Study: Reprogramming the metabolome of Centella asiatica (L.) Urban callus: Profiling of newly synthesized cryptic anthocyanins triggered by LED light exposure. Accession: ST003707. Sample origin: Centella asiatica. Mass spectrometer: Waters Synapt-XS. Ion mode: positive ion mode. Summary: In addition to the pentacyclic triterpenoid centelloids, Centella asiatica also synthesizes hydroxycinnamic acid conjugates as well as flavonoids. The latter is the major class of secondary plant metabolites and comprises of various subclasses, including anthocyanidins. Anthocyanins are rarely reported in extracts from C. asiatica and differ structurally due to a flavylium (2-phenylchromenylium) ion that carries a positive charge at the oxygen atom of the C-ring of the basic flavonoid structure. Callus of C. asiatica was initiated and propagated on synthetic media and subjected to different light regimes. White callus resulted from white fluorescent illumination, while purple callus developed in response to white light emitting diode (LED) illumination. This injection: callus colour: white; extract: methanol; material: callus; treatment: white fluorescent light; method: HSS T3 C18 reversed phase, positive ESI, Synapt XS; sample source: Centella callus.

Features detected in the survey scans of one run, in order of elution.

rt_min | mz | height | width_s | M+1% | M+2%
10.02 | 1191.320 | 2.6e2 | 3 | 51 | -
10.02 | 608.153 | 2.5e2 | 3 | - | -
10.03 | 586.181 | 6.5e2 | 1 | - | -
10.04 | 224.146 | 3.8e2 | 11 | - | -
10.04 | 828.248 | 2.5e2 | 2 | - | -
10.04 | 944.405 | 2.4e2 | 6 | 46 | -
10.05 | 592.437 | 2.9e2 | 3 | 39 | -
10.06 | 446.310 | 6.3e2 | 3 | 31 | -
10.06 | 468.292 | 2.6e2 | 2 | 33 | -
10.06 | 468.302 | 2.7e2 | 2 | - | -
10.06 | 468.283 | 2.4e2 | 3 | - | -
10.06 | 174.141 | 2.9e2 | 6 | - | -
10.07 | 915.422 | 2.4e2 | 3 | - | -
10.07 | 580.381 | 8.1e2 | 3 | - | -
10.07 | 187.141 | 2.8e2 | 5 | - | -
10.07 | 535.152 | 2.6e2 | 14 | 30 | -
10.08 | 224.147 | 3.3e2 | 12 | - | -
10.08 | 514.111 | 2.4e2 | 2 | - | -
10.09 | 512.102 | 2.9e2 | 2 | - | -
10.09 | 177.068 | 6.0e2 | 3 | - | -
10.09 | 515.190 | 4.8e2 | 3 | - | -
10.09 | 200.004 | 3.8e2 | 12 | - | -
10.09 | 512.116 | 2.9e2 | 2 | - | -
10.10 | 527.197 | 4.1e2 | 3 | 32 | -
10.10 | 515.199 | 3.1e2 | 3 | 39 | -
10.10 | 631.215 | 8.8e2 | 3 | 45 | -
10.11 | 437.147 | 7.7e2 | 2 | 27 | -
10.11 | 401.192 | 3.8e2 | 4 | - | -
10.11 | 194.134 | 2.4e2 | 8 | - | -
10.12 | 417.188 | 4.8e2 | 6 | - | -
10.12 | 195.118 | 3.5e2 | 2 | - | -
10.12 | 915.399 | 3.4e2 | 3 | - | -
10.13 | 479.143 | 8.1e2 | 3 | 19 | -
10.13 | 915.388 | 2.6e2 | 6 | 74 | -
10.13 | 231.120 | 5.8e2 | 3 | - | -
10.13 | 273.134 | 4.7e2 | 2 | - | -
10.13 | 474.236 | 4.6e2 | 3 | 23 | -
10.13 | 249.083 | 4.1e2 | 3 | - | -
10.13 | 461.118 | 3.7e2 | 1 | - | -
10.13 | 189.107 | 3.2e2 | 2 | - | -
10.13 | 461.137 | 3.1e2 | 2 | 32 | -
10.13 | 267.097 | 3.1e2 | 3 | - | -
10.13 | 842.392 | 2.4e2 | 1 | - | -
10.13 | 413.175 | 2.3e2 | 3 | - | -
10.14 | 290.111 | 8.8e2 | 3 | 23 | -
10.14 | 451.136 | 7.9e2 | 3 | 18 | 17
10.14 | 359.143 | 4.3e2 | 3 | - | -
10.14 | 388.227 | 4.0e2 | 2 | - | -
10.14 | 189.104 | 2.4e2 | 2 | - | -
10.14 | 231.069 | 4.8e2 | 3 | - | -
10.14 | 388.218 | 3.6e2 | 2 | 40 | -
10.14 | 915.368 | 2.6e2 | 3 | - | -
10.14 | 847.339 | 2.7e2 | 2 | - | -
10.15 | 303.074 | 5.3e2 | 3 | - | -
10.15 | 354.316 | 3.0e2 | 5 | - | -
10.15 | 914.374 | 2.3e2 | 1 | - | -
10.16 | 354.310 | 3.8e2 | 7 | - | -
10.16 | 371.145 | 2.3e2 | 2 | - | -
10.16 | 429.206 | 2.4e2 | 3 | - | -
10.17 | 339.112 | 2.4e2 | 2 | - | -
10.17 | 387.136 | 6.1e2 | 3 | 20 | -
10.17 | 321.099 | 3.5e2 | 2 | - | -
10.18 | 547.226 | 2.8e2 | 4 | - | -
10.19 | 468.293 | 5.9e2 | 3 | - | -
10.19 | 901.406 | 2.5e2 | 2 | - | -
10.20 | 200.005 | 3.1e2 | 5 | - | -
10.20 | 901.389 | 2.4e2 | 2 | - | -
10.21 | 200.003 | 3.2e2 | 11 | - | -
10.22 | 187.142 | 2.8e2 | 4 | - | -
10.22 | 460.226 | 2.4e2 | 3 | - | -
10.23 | 465.161 | 2.7e2 | 4 | 40 | -
10.24 | 465.174 | 3.2e2 | 3 | - | -
10.24 | 543.253 | 3.1e2 | 2 | - | -
10.24 | 577.330 | 2.4e2 | 3 | - | -
10.24 | 343.144 | 5.0e2 | 2 | - | -
10.24 | 351.114 | 4.5e2 | 1 | - | -
10.24 | 599.319 | 4.1e2 | 3 | - | -
10.24 | 599.304 | 3.7e2 | 3 | - | -
10.24 | 174.142 | 2.5e2 | 22 | - | -
10.24 | 615.307 | 3.2e2 | 2 | - | -
10.25 | 325.133 | 5.2e2 | 3 | - | -
10.25 | 369.121 | 3.0e2 | 3 | - | -
10.25 | 331.234 | 2.4e2 | 3 | - | -
10.26 | 555.171 | 3.0e2 | 3 | - | -
10.26 | 636.462 | 2.4e2 | 3 | - | -
10.27 | 354.312 | 4.0e2 | 5 | 24 | -
10.27 | 617.327 | 2.5e2 | 3 | - | -
10.27 | 561.337 | 3.7e2 | 2 | - | -
10.28 | 527.196 | 7.1e2 | 2 | 26 | -
10.28 | 601.336 | 4.3e2 | 3 | 28 | 27
10.28 | 561.327 | 3.2e2 | 3 | - | -
10.28 | 280.119 | 2.9e2 | 3 | - | -
10.28 | 543.314 | 2.7e2 | 2 | - | -
10.28 | 309.228 | 3.7e2 | 2 | 29 | -
10.29 | 327.241 | 3.6e2 | 2 | - | -
10.30 | 654.190 | 3.0e2 | 3 | - | -
10.30 | 186.068 | 3.0e2 | 2 | - | -
10.30 | 309.235 | 2.7e2 | 3 | - | -
10.30 | 195.081 | 6.1e2 | 4 | - | -
10.30 | 615.309 | 4.6e2 | 4 | - | -
